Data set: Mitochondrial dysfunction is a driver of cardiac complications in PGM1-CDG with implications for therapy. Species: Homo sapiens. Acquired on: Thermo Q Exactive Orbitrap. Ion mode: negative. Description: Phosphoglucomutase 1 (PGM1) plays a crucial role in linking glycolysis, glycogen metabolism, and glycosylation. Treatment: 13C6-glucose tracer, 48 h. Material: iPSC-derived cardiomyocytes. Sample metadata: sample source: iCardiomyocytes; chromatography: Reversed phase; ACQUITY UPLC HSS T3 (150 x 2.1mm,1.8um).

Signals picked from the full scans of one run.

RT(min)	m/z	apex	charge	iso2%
1.51	497.138	1.2e6	-	-
1.51	149.075	1.1e6	-	-
1.51	275.075	9.6e5	-	-
1.51	382.099	8.1e5	-	-
1.51	205.090	7.5e5	-	-
1.51	348.152	7.0e5	-	-
1.51	101.072	6.7e5	-	-
1.51	125.036	6.2e5	-	-
1.51	288.060	5.4e5	-	-
1.51	351.162	5.0e5	-	-
1.51	570.216	5.0e5	-	-
1.52	154.062	5.2e6	1	-
1.52	298.101	2.2e6	-	-
1.52	316.134	2.0e6	-	-
1.52	90.047	1.8e6	1	8
1.52	311.117	5.7e5	-	-
1.52	244.090	5.7e5	-	-
1.52	124.007	5.7e5	-	-
1.52	494.117	4.9e5	-	-
1.53	300.129	1.2e7	1	-
1.53	298.114	9.8e6	1	-
1.53	181.072	8.5e6	1	-
1.53	304.134	5.9e6	-	-
1.53	327.140	4.6e6	1	-
1.53	286.101	4.4e6	-	-
1.53	273.129	2.2e6	1	-
1.53	302.075	1.4e6	-	-
1.53	212.054	1.1e6	-	-
1.53	259.091	1.0e6	-	-
1.53	312.129	9.9e5	-	-
1.53	264.120	8.1e5	-	-
1.53	271.091	7.8e5	-	-
1.53	232.090	7.0e5	-	-
1.53	314.075	6.7e5	-	-
1.53	375.153	5.8e5	-	-
1.53	249.109	5.0e5	-	-
1.53	303.130	4.8e5	-	-
1.54	306.149	1.4e6	-	-
1.54	200.054	1.2e6	-	-
1.54	187.092	8.6e5	-	-
